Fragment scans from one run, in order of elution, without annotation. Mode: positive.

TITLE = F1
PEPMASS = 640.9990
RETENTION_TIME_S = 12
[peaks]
602.020 <100>
247.942 <14>
551.928 <13>
188.152 <13>
622.023 <12>
463.341 <12>
494.004 <12>
518.003 <12>
350.158 <11>
470.753 <11>
$$$$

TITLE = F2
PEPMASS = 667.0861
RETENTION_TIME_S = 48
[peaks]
622.028 <100>
623.028 <19>
540.009 <11>
558.017 <4>
393.973 <3>
624.034 <3>
$$$$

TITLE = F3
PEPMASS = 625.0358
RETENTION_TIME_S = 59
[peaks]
622.028 <100>
623.031 <36>
540.005 <15>
477.989 <7>
393.970 <5>
541.009 <5>
475.994 <5>
558.014 <4>
$$$$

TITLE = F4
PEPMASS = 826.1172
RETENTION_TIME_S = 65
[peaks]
622.028 <100>
188.071 <30>
623.031 <11>
205.097 <9>
146.061 <8>
189.088 <7>
540.008 <7>
205.059 <6>
622.189 <6>
572.919 <6>
$$$$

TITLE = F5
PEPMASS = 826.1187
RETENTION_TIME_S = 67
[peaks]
622.027 <100>
188.071 <56>
205.100 <26>
623.039 <23>
146.059 <7>
189.071 <7>
747.022 <7>
477.981 <6>
644.013 <6>
206.099 <6>
$$$$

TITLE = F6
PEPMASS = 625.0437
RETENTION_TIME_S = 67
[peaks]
622.029 <100>
623.031 <36>
540.005 <17>
477.989 <9>
558.016 <6>
541.009 <5>
393.970 <4>
475.992 <4>
331.953 <4>
$$$$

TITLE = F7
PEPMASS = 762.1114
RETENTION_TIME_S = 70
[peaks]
644.008 <100>
141.088 <36>
739.969 <26>
645.010 <22>
677.957 <20>
540.001 <11>
622.042 <10>
470.357 <10>
646.033 <10>
459.907 <9>
$$$$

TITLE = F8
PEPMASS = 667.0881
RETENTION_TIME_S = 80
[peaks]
622.029 <100>
623.029 <22>
540.007 <10>
477.987 <7>
415.965 <6>
455.989 <6>
351.960 <5>
558.017 <4>
311.939 <4>
457.985 <4>
$$$$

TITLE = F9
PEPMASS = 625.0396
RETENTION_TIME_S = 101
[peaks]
622.028 <100>
623.031 <36>
540.005 <12>
558.014 <5>
477.988 <4>
393.971 <4>
541.008 <4>
475.991 <3>
$$$$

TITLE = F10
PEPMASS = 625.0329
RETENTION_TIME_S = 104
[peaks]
622.029 <100>
623.031 <31>
540.005 <13>
477.989 <6>
541.007 <4>
558.016 <4>
475.992 <4>
393.970 <4>
$$$$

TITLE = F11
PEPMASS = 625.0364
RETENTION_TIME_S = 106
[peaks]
622.029 <100>
623.031 <37>
540.005 <16>
558.016 <5>
393.969 <5>
477.988 <5>
475.992 <5>
541.009 <4>
455.985 <3>
331.954 <3>
$$$$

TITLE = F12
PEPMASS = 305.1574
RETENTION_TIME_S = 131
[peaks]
305.158 <100>
303.142 <15>
158.109 <11>
185.132 <10>
177.863 <8>
85.017 <8>
243.045 <8>
209.964 <7>
244.047 <7>
236.993 <7>
$$$$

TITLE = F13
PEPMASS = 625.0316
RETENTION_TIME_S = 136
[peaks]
622.029 <100>
623.031 <34>
540.005 <16>
477.988 <6>
558.015 <6>
393.971 <4>
541.009 <4>
475.994 <4>
455.987 <4>
331.955 <3>
$$$$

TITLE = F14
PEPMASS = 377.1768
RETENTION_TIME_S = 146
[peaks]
377.178 <100>
353.201 <19>
211.049 <15>
156.979 <12>
221.068 <12>
187.079 <12>
165.059 <11>
277.073 <11>
226.066 <11>
166.064 <11>
$$$$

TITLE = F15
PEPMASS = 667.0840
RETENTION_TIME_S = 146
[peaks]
622.030 <100>
623.033 <15>
540.013 <10>
393.965 <5>
622.185 <4>
624.033 <4>
541.013 <3>
497.851 <3>
$$$$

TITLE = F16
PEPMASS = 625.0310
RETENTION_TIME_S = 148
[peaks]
622.028 <100>
623.030 <39>
540.005 <15>
558.015 <7>
477.990 <7>
393.970 <5>
541.007 <4>
475.991 <4>
455.988 <4>
$$$$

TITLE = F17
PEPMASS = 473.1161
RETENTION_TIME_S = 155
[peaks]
248.053 <100>
249.056 <17>
160.036 <12>
172.099 <7>
216.028 <6>
188.030 <5>
187.028 <3>
$$$$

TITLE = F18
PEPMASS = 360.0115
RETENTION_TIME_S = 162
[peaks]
178.051 <100>
150.055 <39>
179.052 <20>
196.059 <8>
151.060 <8>
177.055 <4>
229.087 <3>
197.079 <3>
88.041 <3>
98.980 <3>
$$$$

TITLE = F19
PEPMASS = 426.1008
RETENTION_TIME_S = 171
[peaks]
185.043 <100>
191.055 <67>
231.050 <36>
246.036 <30>
186.047 <30>
203.053 <27>
409.096 <26>
166.053 <23>
123.040 <22>
212.057 <21>
$$$$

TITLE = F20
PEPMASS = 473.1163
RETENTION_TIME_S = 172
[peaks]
248.053 <100>
251.124 <19>
172.097 <14>
249.057 <11>
266.064 <7>
166.052 <6>
192.999 <5>
212.060 <5>
160.037 <5>
188.032 <5>
$$$$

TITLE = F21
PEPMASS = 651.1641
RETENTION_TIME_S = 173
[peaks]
426.100 <100>
185.043 <58>
427.103 <39>
231.047 <33>
191.057 <20>
203.054 <14>
166.049 <9>
216.028 <9>
157.047 <9>
196.058 <9>
$$$$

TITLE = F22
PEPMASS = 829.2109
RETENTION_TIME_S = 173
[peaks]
426.097 <100>
191.058 <42>
194.047 <33>
231.050 <27>
489.018 <24>
185.041 <20>
166.049 <20>
203.053 <18>
365.076 <17>
214.993 <16>
$$$$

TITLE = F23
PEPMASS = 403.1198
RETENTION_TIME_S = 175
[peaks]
196.061 <100>
224.056 <62>
271.040 <52>
181.036 <26>
179.062 <22>
136.046 <20>
197.066 <18>
173.079 <18>
125.059 <18>
171.064 <15>
$$$$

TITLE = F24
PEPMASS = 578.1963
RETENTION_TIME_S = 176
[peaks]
203.082 <100>
342.145 <45>
196.061 <40>
157.076 <33>
325.120 <20>
204.082 <13>
343.147 <12>
225.065 <11>
214.072 <8>
130.069 <8>
$$$$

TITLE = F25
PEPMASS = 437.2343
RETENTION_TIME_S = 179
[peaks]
437.234 <100>
435.218 <17>
158.973 <4>
225.093 <3>
212.012 <3>
234.994 <3>
373.132 <2>
203.086 <2>
233.983 <2>
213.131 <2>
$$$$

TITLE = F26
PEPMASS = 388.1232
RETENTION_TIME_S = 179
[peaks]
166.051 <100>
122.060 <13>
110.059 <12>
194.044 <10>
149.046 <9>
165.041 <9>
138.054 <9>
95.048 <7>
208.066 <7>
123.044 <7>
$$$$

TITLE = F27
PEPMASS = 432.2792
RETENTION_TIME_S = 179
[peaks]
273.166 <100>
252.051 <60>
133.088 <45>
257.045 <43>
177.110 <43>
178.991 <42>
269.080 <41>
353.053 <41>
195.034 <41>
271.148 <41>
$$$$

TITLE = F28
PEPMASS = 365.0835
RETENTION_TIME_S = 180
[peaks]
236.151 <100>
237.150 <32>
207.999 <14>
145.072 <14>
229.035 <14>
272.817 <12>
163.045 <12>
92.883 <12>
205.049 <11>
207.015 <11>
$$$$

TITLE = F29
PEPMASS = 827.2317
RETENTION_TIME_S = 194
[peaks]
409.098 <100>
440.116 <49>
379.087 <46>
410.102 <37>
186.050 <31>
246.038 <26>
231.047 <25>
185.042 <17>
230.043 <13>
169.047 <12>
$$$$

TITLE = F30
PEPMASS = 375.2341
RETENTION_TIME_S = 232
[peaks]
375.236 <100>
194.044 <22>
173.096 <17>
331.218 <16>
145.096 <15>
121.055 <14>
151.023 <11>
107.050 <11>
192.977 <11>
315.123 <11>
$$$$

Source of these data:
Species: Bacillus pumilus with Zea mays
MS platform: maXis
Preparation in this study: Rhizosphere extracted with 80% methanol; maXis QTOF, C18 column, positive mode, 5 µL injection.
Treatment: Bacillus pumilus inoculation
Method: C18 column, positive mode, maXis
Material: maize rhizosphere
Extract: 80% methanol
Study: 2015 10 05 BacilliInteractions
